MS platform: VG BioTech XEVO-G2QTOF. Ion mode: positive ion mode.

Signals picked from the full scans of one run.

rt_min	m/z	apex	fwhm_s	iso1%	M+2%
0.86	312.808	5.3e2	1	-	-
0.86	184.076	8.3e2	1	-	-
0.86	161.101	5.8e2	1	-	-
0.86	557.115	4.7e2	1	-	-
0.86	322.150	5.3e2	1	-	-
0.87	181.071	1.5e3	2	12	-
0.87	309.056	5.3e2	1	-	-
0.87	214.059	5.0e2	0	-	-
0.87	162.112	1.1e3	2	-	-
0.87	120.065	8.7e2	3	-	-
0.87	81.033	8.7e2	2	-	-
0.87	157.047	5.0e2	0	-	-
0.88	247.061	8.5e2	1	-	-
0.88	184.071	6.1e2	2	-	-
0.88	186.016	6.0e2	2	-	-
0.88	291.131	4.4e2	2	-	-
0.88	149.063	1.3e3	2	-	-
0.88	115.086	6.4e2	2	-	-
0.88	134.080	5.3e2	2	-	-
0.88	394.981	5.3e2	3	-	-
0.89	176.090	5.3e2	3	-	-
0.89	357.026	1.3e3	3	-	-
0.89	322.149	4.9e2	1	-	-
0.89	134.083	4.2e2	2	-	-
0.89	249.038	1.3e3	4	-	-
0.89	490.180	5.2e2	2	-	-
0.89	248.061	5.1e2	3	-	-
0.89	383.079	4.7e2	1	-	-
0.90	149.045	5.6e2	2	-	-
0.90	322.969	4.6e2	2	-	-
0.90	279.051	8.3e2	1	-	-
0.90	174.895	7.9e2	1	-	-
0.90	455.115	1.3e3	2	11	-
0.90	174.886	8.7e2	1	-	-
0.90	146.117	7.1e2	2	-	-
0.92	174.889	9.2e2	1	-	-
0.92	307.043	5.5e2	1	-	-
0.92	135.065	5.3e2	3	-	-
0.92	516.996	4.9e2	1	-	-
0.92	517.004	6.5e2	1	-	-
0.92	161.089	4.3e2	1	-	-
0.93	157.012	5.1e2	1	-	-
0.93	490.177	1.0e3	3	-	-
0.93	176.093	6.4e2	1	-	-
0.93	123.066	4.6e2	1	-	-
0.93	476.156	6.1e2	1	-	-
0.93	161.094	6.0e2	1	-	-
0.93	258.107	4.3e2	1	-	-
0.93	544.147	4.3e2	1	-	-
0.94	134.045	8.0e2	5	-	-
0.94	271.081	6.1e2	1	-	-
0.94	251.077	5.2e2	2	-	-
0.94	285.114	4.8e2	1	-	-
0.94	544.136	8.0e2	1	-	-
0.94	476.164	7.5e2	1	-	-
0.94	141.018	5.9e2	2	-	-
0.94	545.138	5.2e2	1	-	-
0.94	109.028	1.3e3	3	-	-
0.94	174.039	1.3e3	3	-	-
0.94	205.116	6.3e2	1	-	-
0.94	326.111	5.5e2	1	-	-
0.94	458.183	5.3e2	1	-	-
0.94	307.103	4.7e2	1	-	-
0.94	396.039	4.6e2	1	-	-
0.94	168.065	4.6e2	1	-	-
0.94	837.128	4.2e2	3	-	-
0.94	351.069	1.1e3	3	-	-
0.94	186.075	7.5e2	3	-	-
0.94	1189.404	5.4e2	1	-	-
0.94	175.059	4.5e2	3	-	-
0.94	153.075	1.0e3	3	-	-
0.94	344.132	9.7e2	1	26	-
0.94	275.993	7.6e2	4	-	-
0.94	705.181	5.3e2	1	-	-
0.94	1189.428	4.6e2	3	45	-
0.94	241.069	4.4e2	1	-	-
0.95	206.102	9.0e2	2	-	-
0.95	143.125	4.5e2	2	-	-
0.95	252.088	4.3e2	2	-	-
0.95	136.075	1.2e3	2	-	-
0.95	205.119	6.2e2	1	-	-
0.95	115.039	1.3e3	3	-	-
0.95	157.013	8.2e2	6	-	-
0.95	95.049	7.4e2	2	-	-
0.95	137.080	6.2e2	2	-	-
0.95	176.106	4.7e2	2	-	-
0.95	659.182	4.7e2	1	-	-
0.95	223.061	4.2e2	1	-	-
0.95	222.099	4.2e2	1	-	-
0.95	99.044	1.2e3	3	-	-
0.95	187.108	1.1e3	3	-	-
0.95	686.252	1.1e3	2	31	-
0.95	181.053	9.8e2	3	-	-
0.95	101.060	7.9e2	1	14	-
0.95	299.133	4.6e2	1	-	-
0.95	544.142	6.9e2	0	-	-
0.95	128.042	6.8e2	2	-	-
0.95	272.112	6.2e2	2	25	-
0.95	166.086	6.0e2	2	-	-
0.95	133.049	5.6e2	4	-	-
0.95	783.197	5.3e2	1	-	-
0.95	174.113	5.2e2	4	-	-
0.95	545.127	4.2e2	1	-	-
0.95	128.070	8.7e2	3	-	-
0.95	256.082	8.1e2	3	-	-
0.95	199.062	7.1e2	2	-	-
0.95	460.203	6.5e2	1	-	-
0.95	204.123	6.4e2	2	-	-
0.95	137.077	5.3e2	2	-	-
0.96	289.093	1.1e3	2	-	-
0.96	128.106	9.6e2	3	-	-
0.96	117.054	8.5e2	3	-	-
0.96	172.096	7.2e2	3	-	-
0.96	143.033	6.8e2	2	-	-
0.96	294.194	6.4e2	1	-	-
0.96	659.178	4.7e2	2	-	-
0.96	119.070	4.5e2	1	-	-
0.96	344.135	1.0e3	2	-	-
0.96	146.117	7.5e2	3	-	-
0.96	174.110	5.3e2	1	-	-
0.96	783.219	1.0e3	3	30	-
0.96	158.117	8.0e2	3	-	-
0.96	525.166	5.3e2	3	-	-
0.96	146.091	5.3e2	2	-	-
0.96	496.201	4.4e2	1	-	-
0.96	189.039	1.3e3	12	-	-
0.97	343.120	9.0e2	1	-	-
0.97	294.192	6.5e2	2	-	-
0.97	188.128	6.3e2	2	-	-
0.97	354.107	5.9e2	3	-	-
0.97	396.034	7.0e2	3	-	-
0.98	460.200	1.0e3	2	-	-
0.98	182.081	7.2e2	3	-	-
0.98	176.090	4.3e2	2	-	-
0.98	99.045	8.1e2	1	-	-
0.98	202.146	4.8e2	1	-	-
0.98	241.155	1.0e3	2	-	-
0.98	133.062	4.3e2	2	-	-
0.98	143.035	7.2e2	2	-	-
0.98	783.217	6.8e2	0	-	-
0.98	133.141	5.9e2	3	-	-
0.98	225.017	8.6e2	1	-	-
0.99	463.061	7.7e2	4	-	-
0.99	277.033	6.8e2	2	-	-
0.99	344.089	7.5e2	2	-	-
0.99	72.081	5.5e2	2	-	-
1.00	199.151	5.2e2	1	-	-
1.00	516.999	5.2e2	2	-	-
1.01	204.086	6.4e2	3	-	-
1.01	143.037	5.2e2	1	-	-
1.01	664.112	4.9e2	3	-	-
1.01	396.028	4.3e2	2	-	-
1.02	344.092	6.9e2	3	-	-
1.02	171.028	4.3e2	1	-	-
1.03	171.030	4.3e2	4	-	-
1.03	382.079	1.1e3	1	-	-
1.03	143.033	5.6e2	5	-	-
1.03	175.026	4.8e2	1	-	-
1.04	495.022	5.2e2	1	-	-
1.05	405.009	8.0e2	4	-	-
1.05	405.006	6.6e2	2	-	-
1.08	175.023	5.6e2	5	-	-
1.09	131.033	5.4e2	4	-	-
1.10	143.033	6.1e2	5	-	-
1.11	405.008	5.0e2	2	-	-
1.11	127.039	5.9e2	1	-	-
1.12	158.960	4.6e2	3	-	-
1.13	175.026	4.8e2	1	-	-
1.13	188.091	7.0e2	6	-	-
1.13	129.018	5.1e2	7	-	-
1.14	130.966	4.4e2	2	-	-
1.14	198.145	5.7e2	1	-	-
1.16	263.013	4.7e2	3	-	-
1.17	381.084	4.4e2	1	-	-
1.17	158.961	6.8e2	3	-	-
1.18	130.049	4.7e2	1	-	-
1.18	128.950	5.1e2	2	-	-
1.19	174.077	9.5e2	1	-	-
1.19	118.086	8.1e2	3	10	-
1.20	130.123	9.3e2	1	-	-
1.20	98.982	6.1e2	1	-	-
1.20	210.927	4.8e2	1	-	-
1.20	157.015	6.0e2	1	-	-
1.20	174.075	7.9e2	1	-	-
1.21	128.070	5.2e2	3	-	-
1.21	256.081	5.1e2	3	-	-
1.21	124.039	7.5e2	3	-	-
1.22	189.041	4.9e2	1	-	-
1.22	98.984	6.0e2	4	-	-
1.24	146.091	4.8e2	2	-	-
1.25	381.078	4.4e2	1	-	-
1.26	157.013	5.8e2	2	-	-
1.27	129.018	7.0e2	4	-	-
1.28	160.060	8.0e2	3	-	-
1.29	307.097	1.1e3	3	-	-
1.29	166.086	5.6e2	2	-	-
1.29	352.045	5.6e2	2	-	-
1.29	160.096	7.8e2	2	-	-
1.30	128.107	5.1e2	1	-	-
1.30	130.047	4.3e2	1	-	-
